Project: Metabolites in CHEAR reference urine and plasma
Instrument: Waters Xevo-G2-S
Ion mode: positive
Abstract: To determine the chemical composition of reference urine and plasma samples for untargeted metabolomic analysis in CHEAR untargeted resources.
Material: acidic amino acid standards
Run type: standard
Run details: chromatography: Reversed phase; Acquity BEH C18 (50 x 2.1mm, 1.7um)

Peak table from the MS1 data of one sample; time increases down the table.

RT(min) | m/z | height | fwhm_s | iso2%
2.10 | 280.046 | 8.4e2 | 22 | -
2.10 | 650.641 | 7.2e2 | 6 | -
2.10 | 274.996 | 4.7e2 | 9 | -
2.10 | 156.082 | 4.7e2 | 11 | -
2.10 | 273.042 | 4.4e2 | 6 | -
2.10 | 1087.159 | 3.7e2 | 6 | -
2.11 | 792.124 | 8.6e2 | 16 | -
2.11 | 397.067 | 6.7e2 | 18 | -
2.11 | 1049.217 | 5.6e2 | 9 | -
2.11 | 808.108 | 4.2e2 | 8 | -
2.11 | 829.119 | 4.0e2 | 9 | -
2.11 | 800.122 | 3.7e2 | 12 | -
2.11 | 144.079 | 3.6e2 | 9 | -
2.11 | 640.171 | 3.6e2 | 4 | -
2.11 | 523.108 | 3.5e2 | 8 | -
2.13 | 118.084 | 8.5e2 | 7 | -
2.13 | 195.543 | 7.2e2 | 9 | -
2.13 | 836.081 | 6.7e2 | 8 | -
2.13 | 278.527 | 6.6e2 | 11 | -
2.13 | 171.099 | 5.3e2 | 7 | -
2.13 | 773.149 | 4.8e2 | 13 | -
2.13 | 648.636 | 4.7e2 | 13 | -
2.13 | 912.690 | 2.4e2 | 10 | -
2.15 | 272.032 | 8.4e2 | 13 | -
2.15 | 814.117 | 8.3e2 | 28 | -
2.15 | 301.532 | 8.0e2 | 14 | -
2.15 | 327.969 | 7.7e2 | 12 | -
2.15 | 504.122 | 5.9e2 | 8 | -
2.15 | 807.130 | 4.9e2 | 7 | -
2.15 | 781.127 | 4.7e2 | 9 | -
2.15 | 792.107 | 4.6e2 | 6 | -
2.15 | 795.133 | 4.4e2 | 5 | -
2.15 | 195.527 | 4.0e2 | 10 | -
2.15 | 1103.097 | 3.5e2 | 7 | -
2.16 | 522.095 | 1.1e3 | 14 | -
2.16 | 301.526 | 8.3e2 | 12 | -
2.16 | 327.979 | 6.9e2 | 6 | -
2.16 | 583.100 | 6.8e2 | 27 | -
2.16 | 275.036 | 6.0e2 | 9 | -
2.16 | 137.983 | 5.8e2 | 12 | -
2.16 | 501.152 | 4.6e2 | 9 | -
2.16 | 221.020 | 4.2e2 | 13 | -
2.18 | 569.083 | 1.0e3 | 10 | -
2.18 | 278.523 | 8.3e2 | 22 | -
2.18 | 814.085 | 7.7e2 | 8 | -
2.18 | 600.071 | 5.0e2 | 32 | -
2.18 | 1109.137 | 4.2e2 | 7 | -
2.18 | 525.074 | 3.9e2 | 8 | -
2.18 | 640.144 | 3.8e2 | 5 | -
2.18 | 574.056 | 2.9e2 | 6 | -
2.20 | 276.041 | 7.2e2 | 7 | -
2.20 | 842.096 | 6.8e2 | 9 | -
2.20 | 195.538 | 5.5e2 | 9 | -
2.20 | 388.041 | 5.3e2 | 9 | -
2.20 | 157.088 | 5.0e2 | 8 | -
2.22 | 350.986 | 7.9e2 | 16 | -
2.22 | 829.081 | 5.4e2 | 29 | -
2.22 | 182.991 | 4.7e2 | 12 | -
2.22 | 522.597 | 4.2e2 | 12 | -
2.22 | 583.069 | 3.8e2 | 7 | -
2.22 | 765.659 | 2.1e2 | 8 | -
2.24 | 836.099 | 7.2e2 | 20 | -
2.24 | 272.045 | 5.5e2 | 7 | -
2.24 | 171.105 | 4.9e2 | 8 | -
2.24 | 756.204 | 4.1e2 | 7 | -
2.24 | 650.652 | 3.6e2 | 12 | -
2.25 | 279.029 | 1.1e3 | 21 | -
2.25 | 279.084 | 7.1e2 | 9 | -
2.25 | 597.046 | 6.5e2 | 16 | -
2.25 | 525.134 | 6.4e2 | 21 | -
2.25 | 155.076 | 5.4e2 | 9 | -
2.25 | 836.065 | 4.6e2 | 10 | -
2.25 | 273.032 | 4.3e2 | 30 | -
2.25 | 808.118 | 4.1e2 | 8 | -
2.25 | 774.139 | 3.8e2 | 21 | -
2.25 | 377.039 | 3.7e2 | 5 | -
2.27 | 597.073 | 9.4e2 | 13 | -
2.27 | 168.082 | 9.2e2 | 29 | -
2.27 | 547.086 | 8.5e2 | 20 | -
2.27 | 327.982 | 7.3e2 | 8 | -
2.27 | 291.018 | 5.9e2 | 13 | -
2.27 | 156.077 | 3.7e2 | 12 | -
2.29 | 547.074 | 6.4e2 | 9 | -
2.29 | 413.087 | 4.8e2 | 6 | -
2.29 | 350.965 | 4.4e2 | 8 | -
2.29 | 792.114 | 4.3e2 | 6 | -
2.29 | 502.086 | 4.1e2 | 9 | -
2.29 | 807.114 | 3.7e2 | 10 | -
2.29 | 397.058 | 3.2e2 | 8 | -
2.29 | 529.585 | 2.5e2 | 8 | -
2.30 | 523.104 | 7.5e2 | 6 | -
2.30 | 187.038 | 3.4e2 | 25 | -
2.30 | 569.037 | 2.9e2 | 10 | -
2.30 | 390.033 | 2.8e2 | 9 | -
2.30 | 1109.087 | 2.7e2 | 7 | -
2.32 | 275.065 | 7.9e2 | 8 | -
2.32 | 194.524 | 7.8e2 | 5 | -
2.32 | 650.632 | 7.0e2 | 6 | -
2.32 | 814.104 | 6.1e2 | 11 | -
2.32 | 792.153 | 3.4e2 | 9 | -
2.32 | 658.623 | 2.9e2 | 10 | -
2.34 | 291.029 | 5.1e2 | 9 | -
2.34 | 843.107 | 2.6e2 | 14 | -
2.34 | 832.080 | 2.0e2 | 4 | -
2.36 | 137.993 | 8.1e2 | 11 | -
2.36 | 396.566 | 7.7e2 | 13 | -
2.36 | 798.147 | 7.7e2 | 22 | -
2.36 | 239.040 | 6.8e2 | 17 | -
2.36 | 777.153 | 6.1e2 | 7 | -
2.36 | 271.542 | 5.3e2 | 27 | -
2.36 | 776.208 | 4.9e2 | 12 | -
2.36 | 260.026 | 3.5e2 | 6 | -
2.36 | 858.090 | 3.5e2 | 14 | -
2.37 | 350.982 | 9.2e2 | 18 | -
2.37 | 292.023 | 7.8e2 | 18 | -
2.37 | 104.107 | 4.9e2 | 7 | -
2.37 | 837.089 | 4.3e2 | 14 | -
2.37 | 297.037 | 3.3e2 | 11 | -
2.37 | 852.079 | 3.3e2 | 6 | -
2.37 | 395.550 | 3.2e2 | 14 | -
2.39 | 598.087 | 9.1e2 | 5 | -
2.39 | 585.047 | 8.6e2 | 29 | -
2.39 | 276.047 | 7.6e2 | 10 | -
2.39 | 172.112 | 7.4e2 | 7 | -
2.39 | 279.035 | 6.8e2 | 9 | -
2.39 | 1109.145 | 3.6e2 | 10 | -
2.39 | 503.088 | 2.4e2 | 10 | -
2.41 | 311.995 | 9.1e2 | 9 | -
2.41 | 327.979 | 8.5e2 | 13 | -
2.41 | 168.079 | 6.8e2 | 14 | -
2.41 | 756.189 | 5.0e2 | 5 | -
2.41 | 279.532 | 3.2e2 | 8 | -
2.41 | 276.030 | 2.8e2 | 9 | -
2.42 | 182.986 | 1.1e3 | 20 | -
2.42 | 372.071 | 1.0e3 | 7 | -
2.42 | 280.047 | 4.8e2 | 12 | -
2.42 | 842.104 | 4.4e2 | 7 | -
2.42 | 522.092 | 4.4e2 | 11 | -
2.42 | 279.524 | 4.3e2 | 11 | -
2.42 | 752.186 | 2.6e2 | 18 | -
2.42 | 146.065 | 2.6e2 | 8 | -
2.44 | 175.029 | 8.9e2 | 10 | -
2.44 | 273.043 | 6.6e2 | 20 | -
2.44 | 184.038 | 6.2e2 | 14 | -
2.44 | 396.556 | 4.2e2 | 9 | -
2.44 | 102.038 | 3.9e2 | 19 | -
2.44 | 598.035 | 2.4e2 | 5 | -
2.46 | 597.066 | 7.7e2 | 10 | -
2.46 | 194.526 | 7.2e2 | 7 | -
2.46 | 377.045 | 5.0e2 | 10 | -
2.46 | 184.034 | 4.8e2 | 7 | -
2.46 | 221.023 | 4.3e2 | 9 | -
2.46 | 858.076 | 4.1e2 | 12 | -
2.46 | 541.088 | 3.3e2 | 19 | -
2.46 | 183.015 | 3.3e2 | 16 | -
2.47 | 836.104 | 6.4e2 | 13 | -
2.47 | 597.091 | 4.7e2 | 12 | -
2.47 | 396.588 | 3.7e2 | 5 | -
2.47 | 128.061 | 3.5e2 | 10 | -
2.47 | 807.100 | 3.5e2 | 16 | -
2.47 | 601.000 | 2.7e2 | 8 | -
2.49 | 186.959 | 6.9e2 | 16 | -
2.49 | 327.971 | 6.4e2 | 25 | -
2.49 | 195.531 | 5.3e2 | 8 | -
2.49 | 125.995 | 4.7e2 | 7 | -
2.49 | 547.106 | 3.9e2 | 8 | -
2.49 | 236.035 | 3.9e2 | 12 | -
2.49 | 171.107 | 3.6e2 | 27 | -
2.49 | 155.076 | 3.5e2 | 16 | -
2.49 | 413.109 | 2.3e2 | 8 | -
2.51 | 186.950 | 4.8e2 | 6 | -
2.51 | 503.141 | 3.7e2 | 7 | -
2.51 | 796.142 | 3.5e2 | 10 | -
2.51 | 523.070 | 3.0e2 | 8 | -
2.51 | 631.041 | 2.1e2 | 16 | -
2.53 | 372.068 | 1.0e3 | 14 | -
2.53 | 229.139 | 8.4e2 | 16 | -
2.53 | 292.017 | 7.7e2 | 17 | -
2.53 | 597.077 | 6.9e2 | 6 | -
2.53 | 279.107 | 5.6e2 | 14 | -
2.53 | 143.996 | 4.0e2 | 10 | -
2.53 | 90.525 | 3.7e2 | 8 | -
2.53 | 830.094 | 3.7e2 | 9 | -
2.55 | 525.118 | 1.1e3 | 13 | -
2.55 | 270.020 | 8.0e2 | 9 | -
2.55 | 104.108 | 5.4e2 | 9 | -
2.55 | 141.959 | 5.2e2 | 23 | -
2.55 | 570.065 | 4.8e2 | 10 | -
2.55 | 178.120 | 4.4e2 | 7 | -
2.55 | 175.033 | 3.9e2 | 9 | -
2.55 | 280.102 | 3.5e2 | 9 | -
2.55 | 182.998 | 3.2e2 | 8 | -
2.55 | 292.010 | 2.9e2 | 6 | -
2.56 | 503.098 | 5.1e2 | 17 | -
2.56 | 301.525 | 5.0e2 | 12 | -
2.56 | 250.047 | 4.5e2 | 8 | -
2.56 | 278.524 | 4.3e2 | 16 | -
2.56 | 399.033 | 4.2e2 | 10 | -
2.56 | 842.146 | 3.2e2 | 12 | -
2.56 | 170.096 | 3.1e2 | 10 | -
2.56 | 145.062 | 2.8e2 | 12 | -
2.58 | 776.180 | 7.0e2 | 9 | -
2.58 | 604.091 | 6.4e2 | 6 | -
2.58 | 184.045 | 4.3e2 | 7 | -
2.58 | 776.122 | 3.3e2 | 8 | -
2.58 | 115.051 | 2.6e2 | 8 | -
2.60 | 569.049 | 6.9e2 | 29 | -
2.60 | 501.078 | 6.1e2 | 4 | -
2.60 | 157.088 | 5.3e2 | 11 | -
2.60 | 814.113 | 5.1e2 | 8 | -
2.60 | 102.042 | 3.5e2 | 13 | -
2.60 | 586.057 | 3.4e2 | 11 | -
2.60 | 156.080 | 3.4e2 | 16 | -
2.60 | 110.020 | 3.1e2 | 11 | -
2.60 | 798.118 | 2.7e2 | 8 | -
2.61 | 312.012 | 1.0e3 | 8 | -
2.61 | 158.968 | 9.7e2 | 8 | -
2.61 | 276.047 | 8.1e2 | 17 | -
2.61 | 523.093 | 6.6e2 | 23 | -
2.61 | 604.081 | 5.2e2 | 22 | -
2.61 | 598.102 | 3.9e2 | 14 | -
2.61 | 292.032 | 3.6e2 | 6 | -
2.61 | 582.063 | 3.4e2 | 14 | -
2.61 | 620.057 | 2.2e2 | 12 | -
2.63 | 239.043 | 7.4e2 | 12 | -
2.63 | 754.168 | 5.3e2 | 16 | -
2.63 | 820.127 | 4.4e2 | 13 | -
2.63 | 582.125 | 4.1e2 | 12 | -
2.63 | 842.116 | 3.7e2 | 16 | -
2.63 | 631.031 | 3.1e2 | 14 | -
2.63 | 337.097 | 2.5e2 | 12 | -
2.65 | 170.127 | 9.5e2 | 5 | -
2.65 | 195.548 | 6.8e2 | 13 | -
2.65 | 297.040 | 4.3e2 | 7 | -
2.65 | 139.990 | 3.1e2 | 19 | -
2.65 | 390.035 | 2.7e2 | 18 | -
2.65 | 836.076 | 2.7e2 | 7 | -
2.65 | 819.104 | 2.7e2 | 9 | -
2.66 | 292.021 | 7.6e2 | 10 | -
2.66 | 798.149 | 7.1e2 | 18 | -
2.66 | 167.024 | 6.1e2 | 10 | -
2.66 | 390.075 | 5.9e2 | 21 | -
2.66 | 273.049 | 5.5e2 | 7 | -
2.66 | 275.037 | 5.0e2 | 13 | -
2.66 | 776.154 | 4.7e2 | 9 | -
2.66 | 187.042 | 3.6e2 | 8 | -
2.66 | 547.117 | 2.8e2 | 8 | -
2.68 | 311.998 | 1.0e3 | 8 | -
2.68 | 776.168 | 7.4e2 | 14 | -
2.68 | 279.104 | 6.8e2 | 8 | -
2.68 | 175.027 | 6.0e2 | 11 | -
2.68 | 547.080 | 5.5e2 | 10 | -
2.68 | 413.086 | 5.5e2 | 6 | -
2.68 | 184.028 | 4.7e2 | 7 | -
2.68 | 301.531 | 4.5e2 | 12 | -
2.68 | 570.076 | 4.1e2 | 7 | -
2.68 | 172.958 | 3.4e2 | 9 | -
2.70 | 200.121 | 1.1e3 | 8 | -
2.70 | 194.121 | 6.8e2 | 28 | -
2.70 | 251.076 | 6.4e2 | 13 | -
2.70 | 195.536 | 6.2e2 | 6 | -
2.70 | 172.110 | 5.9e2 | 11 | -
2.70 | 279.032 | 5.7e2 | 20 | -
2.70 | 221.022 | 5.2e2 | 16 | -
2.70 | 585.033 | 4.8e2 | 7 | -
2.70 | 597.046 | 4.8e2 | 14 | -
2.70 | 104.105 | 4.1e2 | 7 | -
2.70 | 377.046 | 3.9e2 | 12 | -
2.70 | 278.515 | 3.4e2 | 16 | -
2.72 | 525.117 | 1.1e3 | 8 | -
2.72 | 273.040 | 5.7e2 | 10 | -
2.72 | 239.053 | 5.5e2 | 5 | -
2.72 | 239.033 | 4.4e2 | 10 | -
2.72 | 522.088 | 3.1e2 | 13 | -
2.72 | 524.098 | 2.3e2 | 7 | -
2.73 | 372.081 | 6.3e2 | 6 | -
2.73 | 814.127 | 5.1e2 | 29 | -
2.73 | 525.086 | 4.2e2 | 8 | -
2.73 | 350.964 | 4.1e2 | 14 | -
2.73 | 372.046 | 4.1e2 | 11 | -
2.73 | 336.015 | 3.9e2 | 6 | -
2.73 | 859.085 | 3.1e2 | 10 | -
2.73 | 420.146 | 3.1e2 | 4 | -
2.75 | 229.138 | 9.3e2 | 7 | -
2.75 | 182.978 | 6.4e2 | 13 | -
2.75 | 297.028 | 5.7e2 | 12 | -
2.75 | 144.000 | 4.1e2 | 13 | -
2.75 | 585.075 | 2.5e2 | 8 | -
2.75 | 156.080 | 2.0e2 | 7 | -
2.77 | 272.034 | 9.1e2 | 7 | -
2.77 | 194.527 | 8.0e2 | 7 | -
2.77 | 255.068 | 5.1e2 | 10 | -
2.77 | 200.127 | 5.1e2 | 9 | -
2.77 | 327.989 | 4.5e2 | 5 | -
2.77 | 601.021 | 3.7e2 | 12 | -
2.77 | 168.081 | 3.5e2 | 14 | -
2.77 | 275.076 | 2.1e2 | 9 | -
2.78 | 502.132 | 4.9e2 | 7 | -
2.78 | 272.017 | 4.1e2 | 14 | -
2.78 | 110.019 | 3.4e2 | 11 | -
2.78 | 815.122 | 3.1e2 | 10 | -
2.80 | 158.966 | 9.6e2 | 9 | -
2.80 | 597.059 | 7.1e2 | 10 | -
2.80 | 251.050 | 6.4e2 | 17 | -
2.80 | 229.157 | 2.7e2 | 13 | -
2.80 | 541.094 | 2.2e2 | 7 | -
2.82 | 195.539 | 1.0e3 | 10 | -
2.82 | 90.524 | 7.3e2 | 5 | -
2.82 | 81.521 | 7.2e2 | 6 | -
2.82 | 90.530 | 5.3e2 | 16 | -
2.82 | 122.549 | 3.8e2 | 7 | -
2.82 | 798.156 | 3.7e2 | 14 | -
2.82 | 547.060 | 2.6e2 | 16 | -
2.82 | 155.068 | 2.3e2 | 7 | -
2.82 | 399.043 | 1.9e2 | 10 | -
2.84 | 350.983 | 1.1e3 | 19 | -
2.84 | 523.073 | 7.1e2 | 19 | -
2.84 | 275.033 | 4.1e2 | 9 | -
2.84 | 413.103 | 3.6e2 | 10 | -
2.86 | 125.992 | 8.3e2 | 13 | -
2.86 | 157.091 | 5.6e2 | 14 | -
2.86 | 372.083 | 5.4e2 | 8 | -
2.86 | 271.058 | 5.1e2 | 8 | -
2.86 | 104.112 | 4.8e2 | 16 | -
2.86 | 413.085 | 4.3e2 | 5 | -
2.86 | 842.107 | 4.1e2 | 9 | -
2.86 | 377.039 | 3.3e2 | 9 | -
2.86 | 236.938 | 3.0e2 | 7 | -
2.86 | 582.132 | 2.6e2 | 10 | -
2.86 | 830.084 | 2.3e2 | 7 | -
2.86 | 171.994 | 2.3e2 | 20 | -
2.86 | 601.057 | 2.2e2 | 12 | -
2.86 | 196.025 | 1.9e2 | 7 | -
2.87 | 350.998 | 5.8e2 | 11 | -
2.87 | 280.092 | 4.6e2 | 8 | -
2.87 | 525.075 | 3.3e2 | 13 | -
2.89 | 272.035 | 9.4e2 | 16 | -
2.89 | 184.033 | 7.8e2 | 11 | -
2.89 | 523.099 | 6.5e2 | 32 | -
2.89 | 547.068 | 6.3e2 | 22 | -
2.89 | 187.038 | 5.1e2 | 11 | -
2.89 | 196.516 | 2.0e2 | 12 | -
2.91 | 186.962 | 5.1e2 | 8 | -
2.91 | 179.027 | 4.4e2 | 10 | -
2.91 | 279.040 | 4.2e2 | 17 | -
2.91 | 115.058 | 3.8e2 | 19 | -
2.91 | 111.021 | 3.1e2 | 14 | -
2.91 | 156.077 | 2.4e2 | 11 | -
2.92 | 503.104 | 6.2e2 | 9 | -
2.92 | 372.071 | 5.5e2 | 8 | -
2.92 | 776.155 | 5.4e2 | 17 | -
2.92 | 391.072 | 3.4e2 | 13 | -
2.92 | 754.185 | 3.3e2 | 14 | -
2.92 | 858.091 | 2.7e2 | 7 | -
2.92 | 501.159 | 2.2e2 | 7 | -
2.94 | 152.107 | 1.0e3 | 5 | -
2.94 | 502.117 | 7.0e2 | 14 | -
2.94 | 221.028 | 3.2e2 | 16 | -
2.94 | 399.012 | 2.7e2 | 10 | -
2.96 | 154.064 | 9.7e2 | 8 | -
2.96 | 547.084 | 8.7e2 | 9 | -
2.96 | 502.098 | 6.0e2 | 14 | -
2.96 | 239.042 | 5.2e2 | 11 | -
2.96 | 239.069 | 3.5e2 | 13 | -
2.96 | 390.083 | 3.2e2 | 7 | -
2.96 | 279.021 | 3.1e2 | 12 | -
2.96 | 301.529 | 2.6e2 | 8 | -
2.96 | 563.061 | 1.8e2 | 7 | -
2.97 | 172.114 | 9.1e2 | 12 | -
2.97 | 182.991 | 8.7e2 | 7 | -
2.97 | 273.035 | 7.5e2 | 18 | -
2.97 | 195.545 | 7.4e2 | 6 | -
2.97 | 194.519 | 5.4e2 | 6 | -
2.97 | 279.079 | 5.4e2 | 10 | -
2.97 | 221.017 | 4.9e2 | 8 | -
2.97 | 297.044 | 4.8e2 | 12 | -
2.97 | 547.119 | 2.3e2 | 11 | -
2.99 | 296.011 | 6.9e2 | 9 | -
2.99 | 102.039 | 6.9e2 | 7 | -
2.99 | 523.085 | 4.4e2 | 6 | -
2.99 | 570.067 | 4.2e2 | 8 | -
2.99 | 130.966 | 2.7e2 | 11 | -
2.99 | 598.053 | 2.6e2 | 8 | -
2.99 | 194.018 | 2.1e2 | 8 | -
3.01 | 582.084 | 8.5e2 | 7 | -
3.01 | 569.047 | 7.7e2 | 12 | -
3.01 | 525.131 | 6.4e2 | 11 | -
3.01 | 236.074 | 6.3e2 | 18 | -
3.01 | 585.055 | 6.0e2 | 5 | -
3.01 | 143.999 | 5.9e2 | 23 | -
3.01 | 154.059 | 4.6e2 | 5 | -
3.01 | 182.974 | 4.2e2 | 6 | -
3.01 | 273.054 | 3.6e2 | 11 | -
3.01 | 280.040 | 2.7e2 | 7 | -
3.02 | 569.075 | 8.6e2 | 7 | -
3.02 | 137.995 | 7.7e2 | 10 | -
3.02 | 585.037 | 5.4e2 | 14 | -
3.02 | 141.954 | 3.7e2 | 13 | -
3.02 | 541.075 | 3.1e2 | 11 | -
3.02 | 143.061 | 2.7e2 | 11 | -
